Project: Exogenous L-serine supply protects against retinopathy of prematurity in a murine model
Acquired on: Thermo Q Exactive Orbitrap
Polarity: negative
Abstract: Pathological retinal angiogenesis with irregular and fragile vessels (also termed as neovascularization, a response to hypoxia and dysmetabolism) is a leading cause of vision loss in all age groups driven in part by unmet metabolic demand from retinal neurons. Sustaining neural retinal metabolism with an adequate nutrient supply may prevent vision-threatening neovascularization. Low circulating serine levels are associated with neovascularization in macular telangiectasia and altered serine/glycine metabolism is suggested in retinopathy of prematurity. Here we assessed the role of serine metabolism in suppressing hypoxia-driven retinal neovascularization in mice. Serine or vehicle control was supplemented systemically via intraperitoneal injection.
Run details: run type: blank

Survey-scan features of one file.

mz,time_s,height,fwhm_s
172.9976,973,1.7e4,11
188.9642,973,1.6e4,52
311.9004,973,1.6e4,51
254.9054,973,1.1e4,50
154.9808,973,9.1e3,33
356.0474,973,5.9e3,28
120.0189,974,2.8e4,290
168.9792,974,1.4e4,56
250.9050,974,1.1e4,47
236.9201,974,9.6e3,23
178.9823,975,3.2e4,51
216.9204,975,1.1e4,51
172.9276,975,1.1e4,54
210.9124,977,2.3e4,54
176.9278,977,1.5e4,116
268.9068,977,9.5e3,57
256.9598,978,3.0e4,52
94.9628,978,2.5e4,8
293.8899,978,2.2e4,52
172.9158,978,1.9e4,4
136.9350,978,1.6e4,11
118.9925,978,7.8e3,18
374.8640,978,5.5e3,47
94.9962,979,2.8e4,8
222.9135,979,1.7e4,127
172.9981,979,1.6e4,15
122.9661,979,1.2e4,125
244.9045,979,1.1e4,54
190.9292,979,7.3e3,52
244.9597,981,2.1e4,51
218.9750,981,9.6e3,21
286.9107,981,7.8e3,15
119.0235,981,6.1e3,18
131.0348,982,2.8e4,21
334.9372,982,1.6e4,51
178.9326,982,9.0e3,56
175.0609,982,7.0e3,5
144.9740,982,5.5e3,50
234.9201,984,3.5e4,50
221.0293,984,3.0e4,51
94.9957,984,2.9e4,12
294.8868,984,2.0e4,51
313.9297,984,1.7e4,50
312.8976,984,1.3e4,50
156.9501,984,1.2e4,133
226.9491,984,9.4e3,56
192.9018,984,8.6e3,57
234.9276,984,7.0e3,37
341.1075,984,6.2e3,36
94.9622,986,2.7e4,15
136.9351,986,1.4e4,9
78.9730,986,5.7e3,91
214.9127,986,5.4e3,14
174.9606,988,2.7e4,52
172.9151,988,2.3e4,14
370.8675,989,2.1e4,52
304.9267,989,1.7e4,52
198.9897,989,1.5e4,54
175.9529,989,8.1e3,50
332.8827,989,7.7e3,22
134.8634,989,5.6e3,15
175.0612,992,6.7e3,14
320.0609,993,1.9e4,22
314.8869,993,8.9e3,6
302.0506,993,8.7e3,20
110.0234,993,6.1e3,15
474.8417,993,6.1e3,7
147.0284,995,1.5e4,67
356.8966,995,1.0e4,19
78.3948,995,9.1e3,29
176.9497,995,9.0e3,24
416.7981,995,7.9e3,37
69.9259,995,7.1e3,14
88.4999,995,6.6e3,19
279.8503,996,2.0e4,18
176.9344,996,1.6e4,13
380.8312,996,1.5e4,27
472.7934,996,1.3e4,29
434.8370,996,1.3e4,23
193.0225,996,1.1e4,25
429.7640,996,1.1e4,19
87.0074,996,1.0e4,26
249.8751,996,1.0e4,16
183.0101,996,1.0e4,30
314.0175,996,9.2e3,26
134.0598,996,8.1e3,11
184.9842,996,7.5e3,19
400.8052,996,7.2e3,19
157.3347,996,5.4e3,70
358.8495,997,2.7e4,22
146.9195,997,2.0e4,16
143.9142,997,1.6e4,25
538.7280,997,1.6e4,13
276.8417,997,1.4e4,9
410.7864,997,1.2e4,13
84.7977,997,1.2e4,18
300.8540,997,1.1e4,8
294.8480,997,1.1e4,15
582.6912,997,9.7e3,19
419.8446,997,9.4e3,13
